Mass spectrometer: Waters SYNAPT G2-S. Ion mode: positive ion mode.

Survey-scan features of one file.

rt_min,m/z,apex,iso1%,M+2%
6.32,1101.245,2.9e4,-,-
6.32,1101.488,1.7e4,-,-
6.32,1101.023,1.7e4,-,-
6.32,1112.488,1.6e4,-,-
6.32,1098.073,1.6e4,-,-
6.32,1100.939,1.5e4,-,-
6.32,1112.367,1.3e4,-,-
6.32,1102.010,7.7e3,-,-
6.35,936.463,1.8e4,-,-
6.35,1040.180,1.7e4,-,-
6.35,1039.622,1.6e4,-,-
6.35,1040.235,1.3e4,-,-
6.35,1039.229,1.2e4,-,-
6.40,1100.664,2.6e4,-,-
6.40,1097.716,2.3e4,-,-
6.40,1170.321,1.7e4,-,-
6.40,1097.485,1.6e4,-,-
6.40,1101.295,1.4e4,-,-
6.40,1050.690,1.2e4,-,-
6.40,1112.560,1.2e4,-,-
6.40,1059.130,9.3e3,-,-
6.42,1100.763,1.2e4,-,-
6.42,1099.832,1.0e4,-,-
6.44,1101.489,2.0e4,-,-
6.44,1169.067,1.3e4,-,-
6.44,1097.951,1.2e4,-,-
6.44,1040.235,1.0e4,-,-
6.44,1101.606,8.9e3,-,-
6.44,1039.392,8.0e3,65,-
6.44,1168.940,8.0e3,-,-
6.46,1040.456,1.8e4,-,-
6.46,1040.615,1.6e4,-,-
6.46,1039.499,1.2e4,-,-
6.46,1036.778,1.1e4,-,-
6.48,1100.824,3.7e4,-,-
6.48,1170.508,2.1e4,-,-
6.48,1170.569,1.8e4,-,-
6.48,1101.418,1.4e4,-,-
6.48,1100.537,1.3e4,-,-
6.48,1101.663,1.3e4,-,-
6.48,1097.891,1.0e4,-,-
6.48,1170.693,9.6e3,-,-
6.50,985.801,1.8e4,-,-
6.50,1039.567,1.4e4,-,-
6.50,1039.620,7.9e3,117,-
6.54,1169.134,2.0e4,-,-
6.54,1100.601,1.2e4,-,-
6.54,1098.014,8.6e3,-,-
6.54,1169.319,7.7e3,-,-
6.57,1040.063,1.7e4,-,-
6.57,1039.408,1.5e4,-,-
6.57,1038.281,1.1e4,-,-
6.57,982.430,8.8e3,-,-
6.59,1170.150,1.4e4,-,-
6.59,1170.323,1.1e4,-,-
6.59,1169.379,8.5e3,102,-
6.60,1166.260,2.7e4,-,-
6.60,1166.440,1.4e4,-,-
6.60,1181.762,8.0e3,-,-
6.62,1170.196,1.8e4,-,-
6.62,1112.426,1.5e4,-,-
6.62,1166.325,8.8e3,-,-
6.66,985.010,1.4e4,-,-
6.66,985.486,1.2e4,-,-
6.66,985.699,7.8e3,-,-
6.67,1112.368,1.4e4,-,-
6.69,1100.716,8.4e3,-,-
6.69,1101.779,8.2e3,-,-
6.69,1097.725,7.9e3,-,-
6.84,943.525,4.7e4,46,-
6.84,1097.662,1.6e4,-,-
6.84,1170.091,1.2e4,-,-
6.84,1097.712,1.1e4,-,-
6.84,1101.477,9.7e3,-,-
6.84,1100.358,9.1e3,-,-
6.84,1097.783,8.2e3,-,-
6.98,240.232,1.0e4,-,-
7.26,230.248,1.3e4,-,-
7.39,453.166,9.8e3,-,-
7.56,337.105,1.1e4,-,-
7.63,354.285,1.3e4,15,-
7.64,518.323,1.1e4,27,-
7.71,304.300,2.1e4,23,-
7.73,258.279,1.4e4,15,-
7.76,494.323,1.4e4,26,-
7.90,568.339,1.0e4,-,-
7.93,478.292,3.4e4,-,-
7.95,520.339,5.6e5,25,3
7.95,542.321,4.1e4,-,-
7.95,558.294,2.1e4,-,-
8.02,332.331,7.5e4,22,-
8.11,365.136,8.9e3,19,-
8.13,332.331,3.6e5,21,2
8.15,402.357,2.2e4,24,-
8.16,399.250,2.1e4,-,-
8.18,496.339,3.7e5,21,3
8.18,518.321,2.2e4,26,3
8.18,534.295,1.1e4,-,-
8.18,489.209,9.6e3,25,-
8.18,505.183,8.3e3,-,-
8.18,644.457,8.1e3,37,10
8.20,600.431,9.9e3,29,7
8.20,335.125,9.2e3,-,-
8.22,284.331,3.7e4,19,2
8.22,517.334,8.5e3,30,67
8.30,326.378,2.7e4,-,-
8.32,522.355,6.9e4,23,4
8.34,482.360,3.1e4,-,-
8.40,360.362,2.1e4,23,3
8.50,360.362,9.5e4,22,3
8.54,430.388,1.4e4,19,-
8.74,600.467,9.2e3,29,-
8.75,512.414,1.3e4,29,-
8.75,556.441,1.2e4,33,-
8.77,524.370,2.0e4,25,-
8.77,468.389,1.4e4,-,-
8.77,407.336,8.8e3,-,-
8.79,363.310,1.2e4,20,-
8.86,269.099,9.6e3,16,-
9.06,377.326,9.7e3,18,-
9.31,496.420,7.8e3,23,-
9.31,682.509,7.8e3,40,9
9.33,391.341,1.0e4,19,-
9.63,645.464,9.6e3,66,-
9.65,623.452,8.8e3,73,-
9.66,601.438,1.0e4,20,-
9.68,579.425,8.8e3,29,-
9.95,413.266,2.3e4,25,-
9.95,429.240,2.0e4,25,11
9.98,393.297,1.9e4,23,-
10.18,550.628,5.2e4,36,6
10.31,659.480,8.1e3,70,-
10.35,637.467,9.5e3,71,-
10.37,615.455,9.6e3,76,-
10.38,593.441,1.1e4,64,-
10.40,571.428,1.0e4,56,-
10.42,549.414,9.2e3,54,-
10.49,441.297,8.8e3,-,-
10.67,826.623,8.5e3,47,13
10.70,509.323,3.6e4,26,11
10.70,493.349,1.8e4,29,7
10.70,327.253,9.5e3,19,-
10.74,782.597,9.0e3,40,13
11.34,663.452,1.1e4,44,13
11.34,685.434,8.1e3,40,10
11.62,537.354,7.6e4,27,10
11.62,516.425,1.9e4,30,5
11.64,521.380,3.2e4,27,5
11.64,355.284,1.3e4,23,-
12.37,522.596,1.1e4,37,6
12.87,818.604,1.7e4,49,16
12.93,792.588,1.2e5,47,10
12.93,814.570,7.7e3,45,20
12.98,565.385,4.7e4,29,10
13.00,549.411,2.1e4,29,6
13.00,544.456,1.3e4,33,7
13.10,139.988,1.1e4,-,-
13.15,1166.334,4.8e4,-,-
13.15,1097.593,4.3e4,-,-
13.15,1166.145,3.6e4,-,-
13.15,1100.476,2.8e4,105,-
13.15,1097.949,2.5e4,-,-
13.15,1097.658,2.4e4,-,-
13.15,1036.507,2.3e4,169,-
13.15,1040.179,2.3e4,-,-
13.15,1097.781,2.0e4,-,-
13.15,1166.075,2.0e4,82,-
13.15,1039.621,2.0e4,40,-
13.15,1100.201,1.9e4,-,-
13.15,1097.484,1.7e4,-,-
13.15,1100.307,1.7e4,292,-
13.15,1100.775,1.6e4,-,-
13.15,1101.420,1.5e4,-,-
13.15,1039.730,1.5e4,68,-
13.15,1101.655,1.5e4,-,-
13.15,1040.403,1.5e4,-,-
13.15,1170.203,1.4e4,-,-
13.15,1181.579,1.4e4,-,-
13.15,1098.012,1.1e4,-,-
13.15,1181.828,1.1e4,-,-
13.15,1170.008,1.0e4,-,-
13.15,1165.890,8.6e3,187,-
13.17,933.259,1.6e4,-,-
13.17,933.307,1.4e4,-,-
13.17,935.814,1.2e4,-,-
13.17,1039.508,1.2e4,-,-
13.17,1097.720,1.1e4,-,-
13.17,1100.539,1.0e4,99,-
13.17,1100.719,9.1e3,65,-
13.17,1169.194,9.0e3,270,-
13.17,1169.387,8.9e3,-,-
13.17,1169.322,8.9e3,80,-
13.17,1101.368,8.7e3,-,-
13.17,1036.680,8.4e3,268,-
13.17,1039.344,8.2e3,297,-
13.17,1100.421,8.0e3,-,-
13.17,1040.233,7.7e3,285,-
13.20,933.112,4.1e4,-,-
13.20,984.905,4.0e4,-,-
13.20,1170.071,3.5e4,-,-
